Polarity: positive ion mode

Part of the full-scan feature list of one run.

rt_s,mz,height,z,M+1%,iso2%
887,630.608,3.2e1,-,-,-
887,518.468,3.8e1,-,-,-
887,549.504,2.9e1,-,-,-
887,285.908,1.8e1,-,-,-
887,287.903,1.7e1,-,-,-
888,534.510,6.5e1,-,-,-
888,546.502,4.8e1,-,-,-
888,454.445,3.6e1,-,-,-
889,286.914,3.6e1,-,-,-
889,508.483,7.1e1,-,-,-
889,579.563,3.5e1,-,-,-
889,527.504,1.9e1,-,-,-
889,651.715,1.0e1,-,-,-
890,522.494,9.2e1,-,-,-
890,284.910,7.2e1,-,-,-
890,241.884,5.8e1,-,-,-
890,564.526,5.0e1,-,-,-
890,478.443,3.4e1,-,-,-
890,523.484,2.6e1,-,-,-
891,139.992,8.8e1,-,-,-
891,614.576,2.6e1,-,-,-
891,534.500,7.9e1,-,-,-
892,546.510,5.1e1,-,-,-
892,563.535,3.5e1,-,-,-
893,592.572,6.6e1,-,-,-
893,635.624,2.9e1,-,-,-
893,414.273,1.5e1,-,-,-
893,676.616,1.1e1,-,-,-
893,492.463,5.1e1,-,-,-
893,466.446,3.6e1,-,-,-
894,549.546,3.4e1,-,-,-
894,486.519,2.0e1,-,-,-
894,522.503,9.1e1,-,-,-
894,468.444,5.2e1,-,-,-
895,508.492,8.2e1,-,-,-
895,520.486,6.8e1,-,-,-
895,625.693,1.7e1,-,-,-
895,479.417,1.5e1,-,-,-
895,587.549,1.4e1,-,-,-
895,145.954,4.9e1,-,-,-
895,588.546,4.9e1,-,-,-
896,604.582,6.8e1,-,-,-
896,101.071,5.8e1,-,-,-
896,660.632,4.2e1,-,-,-
896,241.871,3.5e1,-,-,-
896,662.644,3.3e1,-,-,-
896,636.603,3.0e1,-,-,-
896,636.696,3.0e1,-,-,-
896,545.467,1.6e1,-,-,-
897,496.477,6.7e1,-,-,-
897,144.982,5.4e1,-,-,-
897,536.522,8.3e1,-,-,-
897,101.074,6.8e1,-,-,-
897,604.572,6.3e1,-,-,-
897,595.581,2.5e1,-,-,-
897,663.702,1.9e1,-,-,-
898,592.582,8.2e1,-,-,-
898,165.983,2.5e1,-,-,-
898,518.469,5.2e1,-,-,-
898,101.505,2.2e1,-,-,-
899,495.456,3.3e1,-,-,-
899,114.017,3.2e1,-,-,-
899,587.509,1.7e1,-,-,-
900,241.888,8.0e1,-,-,-
900,286.906,4.2e1,-,-,-
900,660.659,3.1e1,-,-,-
900,188.983,3.0e1,-,-,-
900,612.591,2.6e1,-,-,-
900,631.572,2.3e1,-,-,-
900,577.522,2.9e1,-,-,-
900,110.518,2.1e1,-,-,-
901,630.577,4.4e1,-,-,-
901,494.472,8.5e1,-,-,-
902,100.014,6.1e1,-,-,-
902,497.493,4.6e1,-,-,-
902,593.585,4.2e1,-,-,-
902,600.562,4.1e1,-,-,-
902,470.448,3.0e1,-,-,-
902,554.568,8.7e1,-,-,-
902,568.581,6.9e1,-,-,-
903,602.549,5.0e1,-,-,-
903,563.535,4.9e1,-,-,-
903,101.015,3.9e1,-,-,-
903,111.278,2.1e1,-,-,-
904,661.605,2.8e1,-,-,-
904,494.816,2.9e1,-,-,-
905,688.672,2.9e1,-,-,-
905,498.500,5.7e1,-,-,-
905,454.444,3.7e1,-,-,-
905,165.993,3.6e1,-,-,-
905,111.281,2.8e1,-,-,-
906,508.488,9.2e1,-,-,-
906,620.612,8.2e1,-,-,-
906,537.526,5.2e1,-,-,-
906,145.958,6.9e1,-,-,-
906,644.622,5.1e1,-,-,-
906,468.454,4.6e1,-,-,-
906,783.476,2.8e1,-,-,-
906,109.524,1.9e1,-,-,-
906,710.666,1.6e1,-,-,-
907,520.490,9.1e1,-,-,-
907,243.886,6.8e1,-,-,-
907,111.326,1.5e1,-,-,-
907,591.567,4.3e1,-,-,-
908,484.488,6.2e1,-,-,-
908,632.587,5.5e1,-,-,-
908,531.454,3.9e1,-,-,-
908,101.009,4.0e1,-,-,-
909,588.544,6.4e1,-,-,-
909,598.519,2.9e1,-,-,-
909,103.956,2.7e1,-,-,-
909,224.990,5.0e1,-,-,-
909,700.692,2.9e1,-,-,-
910,594.603,8.7e1,-,-,-
910,532.479,6.0e1,-,-,-
910,654.662,3.7e1,-,-,-
910,678.700,2.1e1,-,-,-
910,512.512,7.7e1,-,-,-
910,111.276,2.7e1,-,-,-
910,110.521,2.7e1,-,-,-
910,109.026,1.5e1,-,-,-
911,582.574,7.7e1,-,-,-
911,480.448,5.8e1,-,-,-
911,146.984,5.0e1,-,-,-
911,540.547,9.1e1,-,-,-
911,154.986,5.7e1,-,-,-
912,526.537,9.1e1,-,-,-
912,101.512,4.8e1,-,-,-
913,146.981,4.8e1,-,-,-
913,256.914,2.6e1,-,-,-
913,284.914,7.1e1,-,-,-
914,622.631,7.7e1,-,-,-
914,100.014,7.3e1,-,-,-
914,607.611,4.9e1,-,-,-
914,619.587,4.8e1,-,-,-
914,138.988,2.7e1,-,-,-
914,602.598,6.8e1,-,-,-
914,471.333,6.1e1,-,-,-
914,113.966,4.1e1,-,-,-
914,494.790,2.9e1,-,-,-
915,523.501,4.6e1,-,-,-
915,483.482,3.3e1,-,-,-
915,103.960,3.0e1,-,-,-
915,113.516,2.2e1,-,-,-
915,624.629,8.0e1,-,-,-
915,535.489,4.7e1,-,-,-
915,617.558,2.8e1,-,-,-
916,582.604,8.2e1,-,-,-
916,145.960,7.1e1,-,-,-
916,115.970,3.2e1,-,-,-
916,658.640,5.9e1,-,-,-
916,625.616,3.8e1,-,-,-
916,185.988,3.6e1,-,-,-
917,612.595,5.1e1,-,-,-
917,514.523,4.8e1,-,-,-
917,111.279,2.9e1,-,-,-
917,588.557,8.9e1,-,-,-
917,111.328,1.5e1,-,-,-
918,648.638,8.8e1,-,-,-
918,565.553,7.0e1,-,-,-
918,482.470,6.5e1,-,-,-
918,393.268,5.9e1,-,-,-
918,657.602,2.7e1,-,-,-
918,546.499,9.0e1,-,-,-
918,620.591,8.2e1,-,-,-
918,532.486,7.7e1,1,45,-
919,558.510,6.4e1,-,-,-
919,537.506,5.8e1,-,-,-
920,676.665,5.2e1,-,-,-
920,466.426,4.0e1,-,-,-
920,399.315,2.2e1,-,-,-
921,539.538,6.8e1,-,-,-
921,577.538,5.0e1,-,-,-
921,101.510,4.6e1,-,-,-
921,521.498,4.5e1,-,-,-
921,508.481,8.9e1,-,-,-
921,579.570,8.2e1,-,-,-
921,644.601,6.2e1,-,-,-
921,145.954,6.1e1,-,-,-
921,569.599,3.7e1,-,-,-
921,185.991,3.3e1,-,-,-
922,484.488,6.2e1,-,-,-
922,146.984,5.1e1,-,-,-
922,338.345,1.8e1,-,-,-
922,693.667,1.7e1,-,-,-
923,631.603,3.9e1,-,-,-
923,490.442,3.6e1,-,-,-
923,282.922,2.3e1,-,-,-
923,544.496,5.4e1,-,-,-
923,603.573,4.5e1,-,-,-
923,645.586,2.9e1,-,-,-
924,523.513,6.4e1,-,-,-
925,101.511,4.6e1,-,-,-
925,114.017,3.0e1,-,-,-
925,782.488,2.1e1,-,-,-
925,187.983,2.1e1,-,-,-
925,663.640,3.4e1,-,-,-
925,110.518,2.4e1,-,-,-
926,565.550,8.4e1,-,-,-
926,243.888,5.6e1,-,-,-
926,480.441,4.2e1,-,-,-
926,621.607,6.5e1,-,-,-
926,642.622,5.5e1,-,-,-
926,677.689,3.6e1,-,-,-
926,513.513,3.5e1,-,-,-
927,511.502,5.0e1,-,-,-
927,573.507,4.4e1,-,-,-
927,598.523,4.4e1,-,-,-
927,469.479,2.3e1,-,-,-
927,429.293,2.1e1,-,-,-
928,572.529,6.9e1,-,-,-
928,551.544,8.9e1,-,-,-
929,392.271,4.6e1,-,-,-
929,427.317,3.6e1,-,-,-
929,547.487,3.5e1,-,-,-
929,629.589,3.2e1,-,-,-
929,499.473,2.0e1,-,-,-
930,605.579,7.2e1,-,-,-
930,494.458,7.0e1,-,-,-
930,470.461,4.3e1,-,-,-
930,661.635,4.4e1,-,-,-
930,102.091,1.9e1,-,-,-
930,306.882,1.6e1,-,-,-
931,630.610,8.3e1,1,58,-
931,575.551,4.9e1,-,-,-
932,506.473,8.1e1,-,-,-
932,617.585,4.9e1,-,-,-
932,668.589,2.7e1,-,-,-
932,115.970,2.5e1,-,-,-
932,542.416,2.2e1,-,-,-
933,145.958,5.8e1,-,-,-
933,101.010,3.6e1,-,-,-
933,502.420,2.2e1,-,-,-
934,496.481,7.4e1,-,-,-
934,482.465,6.4e1,-,-,-
934,532.458,5.3e1,-,-,-
934,514.507,4.4e1,-,-,-
934,533.494,3.8e1,-,-,-
934,628.596,8.4e1,-,-,-
934,700.669,3.6e1,-,-,-
934,507.474,3.2e1,-,-,-
934,612.504,3.0e1,-,-,-
934,488.394,2.0e1,-,-,-
935,565.557,9.2e1,-,-,-
935,140.995,8.4e1,-,-,-
935,563.549,8.1e1,-,-,-
935,114.019,3.5e1,-,-,-
935,714.694,3.4e1,-,-,-
935,553.551,8.7e1,-,-,-
935,525.512,6.6e1,-,-,-
935,702.669,3.9e1,-,-,-
935,704.721,3.8e1,-,-,-
936,569.564,6.3e1,-,-,-
936,690.686,4.3e1,-,-,-
936,621.622,8.1e1,-,-,-
937,555.569,7.5e1,-,-,-
937,482.478,6.7e1,-,-,-
937,650.664,8.3e1,-,-,-
937,597.623,5.8e1,-,-,-
937,385.354,4.8e1,-,-,-
937,656.595,4.2e1,-,-,-
938,549.523,6.9e1,-,-,-
938,523.500,6.7e1,-,-,-
938,145.962,5.4e1,-,-,-
938,690.647,4.8e1,-,-,-
938,472.474,3.0e1,-,-,-
938,224.987,2.4e1,-,-,-
938,589.524,4.6e1,-,-,-
938,543.492,4.1e1,-,-,-
938,559.495,3.1e1,-,-,-
938,110.523,2.9e1,-,-,-
938,355.278,1.8e1,-,-,-
939,660.651,8.0e1,-,-,-
939,572.527,6.6e1,-,-,-
939,649.610,4.8e1,-,-,-
939,114.013,2.7e1,-,-,-
940,525.530,6.4e1,-,-,-
940,790.653,1.9e1,-,-,-
940,506.467,6.7e1,-,-,-
940,575.573,4.0e1,-,-,-
940,573.537,2.9e1,-,-,-
941,636.631,9.1e1,-,-,-
941,595.589,7.1e1,-,-,-
941,478.447,3.2e1,-,-,-
941,110.531,2.0e1,-,-,-
941,577.553,8.7e1,-,-,-
941,542.525,4.2e1,-,-,-
941,103.956,3.1e1,-,-,-
942,607.610,8.6e1,-,-,-
942,546.514,8.0e1,-,-,-
942,458.445,1.7e1,-,-,-
943,511.507,6.4e1,-,-,-
943,633.609,6.4e1,-,-,-
943,497.484,4.2e1,-,-,-
943,532.473,7.1e1,-,-,-
943,518.468,6.9e1,-,-,-
943,468.460,4.6e1,-,-,-
944,684.656,3.7e1,-,-,-
944,529.355,3.2e1,-,-,-
944,501.527,1.8e1,-,-,-
945,453.788,2.0e1,-,-,-
945,525.518,6.5e1,-,-,-
945,676.669,6.0e1,-,-,-
946,558.507,6.7e1,-,-,-
946,113.967,3.0e1,-,-,-
946,572.541,6.7e1,-,-,-
946,482.460,6.4e1,-,-,-
947,544.481,5.7e1,-,-,-
947,640.651,5.3e1,-,-,-
947,469.460,2.2e1,-,-,-
947,140.992,8.0e1,-,-,-
947,605.588,8.0e1,-,-,-
947,395.220,7.3e1,-,-,-
947,689.677,3.7e1,-,-,-
948,644.608,9.1e1,-,-,-
948,520.495,9.1e1,-,-,-
948,112.519,8.7e1,-,-,-
948,541.547,7.3e1,-,-,-
949,146.984,7.1e1,-,-,-
950,586.543,8.1e1,-,-,-
950,633.623,7.6e1,-,-,-
950,704.719,3.9e1,-,-,-
951,142.985,4.3e1,-,-,-
951,732.767,2.0e1,-,-,-
951,532.454,5.3e1,-,-,-
952,613.538,2.7e1,-,-,-
952,453.778,2.0e1,-,-,-
953,143.959,8.8e1,-,-,-
953,532.479,8.0e1,-,-,-
953,591.565,8.0e1,-,-,-
953,635.623,7.7e1,-,-,-
953,629.591,5.5e1,-,-,-
953,504.427,2.8e1,-,-,-
954,457.331,2.6e1,-,-,-
954,674.664,8.8e1,-,-,-
954,139.990,8.7e1,-,-,-
954,498.497,8.1e1,-,-,-
954,676.684,7.6e1,-,-,-
954,563.522,7.3e1,-,-,-
954,656.607,5.8e1,-,-,-
954,706.699,3.5e1,-,-,-
954,103.958,3.0e1,-,-,-
955,512.506,8.8e1,-,-,-
955,525.523,7.0e1,-,-,-
955,114.012,2.9e1,-,-,-
955,105.956,1.8e1,-,-,-
955,621.622,8.3e1,-,-,-
955,519.469,3.4e1,-,-,-
955,715.740,1.8e1,-,-,-
956,692.710,4.3e1,-,-,-
956,613.602,3.5e1,-,-,-
956,467.434,2.0e1,-,-,-
956,110.524,1.8e1,-,-,-
957,535.492,5.2e1,-,-,-
957,113.014,5.5e1,-,-,-
957,559.475,3.3e1,-,-,-
957,456.448,3.3e1,-,-,-
958,518.471,5.7e1,-,-,-
958,705.695,2.9e1,-,-,-
958,577.556,8.7e1,-,-,-
958,569.580,7.2e1,-,-,-
958,528.538,6.6e1,-,-,-
958,112.517,5.8e1,-,-,-
958,453.767,2.2e1,-,-,-
959,607.605,9.1e1,-,-,-
959,100.012,2.5e1,-,-,-
959,129.987,1.7e1,-,-,-
959,542.550,7.0e1,-,-,-
960,635.618,7.1e1,-,-,-
960,506.483,5.5e1,-,-,-
960,145.948,2.6e1,-,-,-
961,640.642,6.1e1,-,-,-
961,614.562,7.7e1,-,-,-
961,577.546,7.4e1,-,-,-
961,744.701,3.1e1,-,-,-
962,549.514,6.3e1,-,-,-
962,493.454,2.3e1,-,-,-
962,558.563,4.3e1,-,-,-
963,506.471,6.5e1,-,-,-
963,700.658,5.8e1,-,-,-
963,492.449,4.4e1,-,-,-
963,103.955,2.2e1,-,-,-
963,720.785,2.3e1,-,-,-
964,226.955,7.1e1,-,-,-
964,623.625,7.1e1,-,-,-
964,140.994,6.1e1,-,-,-
964,186.984,8.0e1,-,-,-
964,112.520,5.2e1,-,-,-
964,656.598,5.0e1,-,-,-
964,392.314,2.1e1,-,-,-
965,139.993,5.7e1,-,-,-
965,742.727,2.2e1,-,-,-
966,507.455,3.3e1,-,-,-
966,129.987,1.5e1,-,-,-
966,146.981,6.7e1,-,-,-
967,143.959,6.6e1,-,-,-
967,584.468,5.9e1,-,-,-
967,397.290,2.8e1,-,-,-
967,532.488,7.2e1,-,-,-
968,591.576,7.9e1,-,-,-
